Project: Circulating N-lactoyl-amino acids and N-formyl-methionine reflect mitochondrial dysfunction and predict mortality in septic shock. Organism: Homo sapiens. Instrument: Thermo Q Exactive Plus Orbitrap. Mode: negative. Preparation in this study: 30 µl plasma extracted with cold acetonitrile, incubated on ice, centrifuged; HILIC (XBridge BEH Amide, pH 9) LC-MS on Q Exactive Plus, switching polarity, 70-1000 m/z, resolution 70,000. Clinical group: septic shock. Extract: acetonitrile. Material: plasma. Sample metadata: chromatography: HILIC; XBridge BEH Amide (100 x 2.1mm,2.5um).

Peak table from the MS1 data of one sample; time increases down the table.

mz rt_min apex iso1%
375.182 1.61 1.2e5 -
286.622 1.61 1.1e5 -
177.092 1.61 1.1e5 -
225.125 1.61 9.5e4 -
229.181 1.61 9.2e4 -
483.369 1.61 9.0e4 -
154.051 1.61 8.8e4 -
152.035 1.61 8.3e4 -
224.971 1.61 7.0e4 -
255.081 1.63 1.0e6 25
183.103 1.63 9.6e5 -
562.251 1.63 8.8e5 29
98.025 1.63 8.4e5 -
173.118 1.63 7.8e5 -
168.042 1.63 6.7e5 -
209.118 1.63 6.2e5 -
425.255 1.63 4.7e5 -
202.051 1.63 4.6e5 -
225.111 1.63 4.2e5 -
759.566 1.63 4.1e5 38
761.581 1.63 4.1e5 40
127.051 1.63 3.7e5 -
345.207 1.63 3.5e5 -
142.026 1.63 3.2e5 -
496.274 1.63 2.9e5 -
445.296 1.63 2.8e5 -
199.134 1.63 2.7e5 -
247.083 1.63 2.5e5 -
149.024 1.63 2.5e5 -
123.020 1.63 2.5e5 -
287.223 1.63 1.9e5 -
285.207 1.63 1.9e5 -
389.270 1.63 1.8e5 -
251.129 1.63 1.8e5 -
283.192 1.63 1.7e5 -
293.140 1.63 1.6e5 -
484.129 1.63 1.5e5 -
136.892 1.63 1.4e5 -
545.314 1.63 1.4e5 -
533.385 1.63 1.2e5 -
156.041 1.63 1.2e5 -
188.952 1.63 1.2e5 -
329.234 1.63 8.9e4 -
425.201 1.63 8.7e4 -
427.286 1.63 8.1e4 -
108.046 1.63 6.8e4 -
316.115 1.65 4.5e5 -
165.056 1.65 3.6e5 -
123.045 1.65 3.2e5 -
303.135 1.65 2.8e5 18
138.056 1.65 2.0e5 -
75.009 1.65 1.9e5 -
577.375 1.65 1.0e5 -
185.001 1.67 2.6e5 -
543.298 1.67 2.5e5 31
493.279 1.67 2.0e5 -
259.145 1.67 2.0e5 -
427.217 1.67 1.8e5 -
406.224 1.67 1.8e5 -
126.996 1.67 1.6e5 -
211.059 1.67 1.1e5 -
215.838 1.67 9.8e4 -
439.374 1.67 8.3e4 -
424.198 1.67 7.6e4 -
328.232 1.67 5.9e4 -
221.083 1.69 6.2e5 26
249.008 1.69 3.9e5 -
316.739 1.69 2.2e5 -
222.114 1.69 1.8e5 -
336.662 1.69 1.5e5 -
177.041 1.69 1.4e5 -
650.283 1.69 5.8e4 -
582.378 1.71 3.2e5 30
458.003 1.71 2.3e5 -
460.000 1.71 2.2e5 -
366.131 1.71 1.2e5 -
213.086 1.71 1.2e5 -
297.125 1.71 1.1e5 -
253.135 1.71 1.0e5 -
318.738 1.71 9.9e4 -
847.581 1.71 6.3e4 -
461.997 1.71 6.2e4 -
510.253 1.73 4.5e5 -
580.362 1.73 3.4e5 30
255.621 1.73 2.3e5 -
578.347 1.75 2.3e5 -
449.255 1.75 1.4e5 -
161.914 1.75 1.2e5 -
370.135 1.75 1.1e5 -
110.976 1.75 1.1e5 -
821.567 1.75 9.8e4 53
300.200 1.75 9.1e4 -
380.147 1.75 8.3e4 -
243.900 1.75 6.0e4 -
328.162 1.77 1.0e6 37
554.346 1.77 8.5e5 25
480.310 1.77 2.5e5 -
256.629 1.77 2.3e5 -
537.331 1.77 1.4e5 -
557.320 1.77 1.2e5 -
819.552 1.77 1.0e5 -
428.230 1.77 8.5e4 -
162.940 1.77 6.9e4 -
226.801 1.77 5.2e4 -
512.269 1.79 6.5e5 -
83.025 1.79 5.8e5 -
426.214 1.79 5.7e5 -
478.294 1.79 1.8e5 -
191.056 1.79 1.2e5 -
348.001 1.79 6.9e4 -
394.056 1.81 2.5e5 14
214.033 1.81 5.1e4 -
129.092 1.83 5.7e5 -
885.550 1.83 2.3e5 59
430.296 1.83 2.1e5 25
169.018 1.83 1.7e5 -
426.266 1.83 1.6e5 -
453.177 1.83 1.2e5 -
545.314 1.83 1.0e5 -
476.278 1.83 8.4e4 -
153.019 1.83 5.6e4 -
129.031 1.85 6.7e5 -
268.998 1.85 2.5e5 -
223.065 1.85 1.6e5 -
222.114 1.85 1.3e5 -
331.192 1.85 1.2e5 -
452.279 1.85 1.0e5 -
164.035 1.85 7.7e4 -
257.070 1.85 5.9e4 -
117.030 1.87 3.1e5 -
149.061 1.87 1.7e5 -
438.138 1.87 1.3e5 -
117.071 1.87 1.1e5 -
463.306 1.87 1.0e5 -
281.977 1.87 6.7e4 -
544.301 1.87 6.2e4 -
861.550 1.87 6.0e4 -
410.255 1.87 5.5e4 -
427.270 1.89 3.2e5 22
171.103 1.89 2.6e5 -
211.084 1.89 2.5e5 -
113.097 1.89 2.4e5 -
331.061 1.89 1.9e5 -
108.020 1.89 1.9e5 -
212.038 1.89 1.9e5 -
133.992 1.89 1.7e5 -
134.007 1.89 1.4e5 -
133.051 1.89 1.4e5 -
213.045 1.89 1.4e5 -
387.254 1.89 1.1e5 -
139.077 1.89 8.0e4 -
239.129 1.89 7.3e4 -
140.969 1.89 7.3e4 -
130.066 1.89 6.7e4 -
199.018 1.89 6.5e4 -
283.975 1.89 5.8e4 -
311.104 1.89 5.8e4 -
147.012 1.89 5.7e4 -
243.056 1.91 9.1e5 8
481.073 1.91 6.9e5 -
156.024 1.91 4.5e5 -
471.198 1.91 4.5e5 19
211.030 1.91 4.0e5 -
239.093 1.91 1.9e5 -
222.992 1.91 1.8e5 -
100.004 1.91 1.3e5 -
168.981 1.91 1.0e5 -
685.229 1.91 8.6e4 -
165.019 1.91 8.3e4 -
329.115 1.91 7.7e4 -
257.176 1.91 7.6e4 -
209.082 1.91 6.4e4 -
186.077 1.91 5.3e4 -
135.971 1.91 5.0e4 -
78.595 1.93 4.4e5 -
361.203 1.93 1.3e5 -
146.082 1.93 9.4e4 -
231.160 1.93 8.0e4 -
183.066 1.93 7.0e4 -
76.970 1.93 5.7e4 -
184.019 1.93 5.6e4 -
149.987 1.93 5.2e4 -
509.170 1.95 2.4e5 26
276.018 1.95 1.3e5 -
160.040 1.95 1.2e5 -
262.572 1.95 1.1e5 -
271.094 1.95 8.9e4 -
238.076 1.95 7.3e4 -
197.093 1.95 5.6e4 -
85.005 1.97 6.6e5 -
197.118 1.97 2.5e5 -
482.076 1.97 1.3e5 -
197.043 1.97 8.6e4 -
375.143 1.97 7.0e4 -
275.187 1.97 6.9e4 -
411.120 1.97 6.6e4 -
389.138 1.99 8.6e5 21
78.595 1.99 7.2e5 -
156.991 1.99 2.9e5 -
78.706 1.99 2.4e5 -
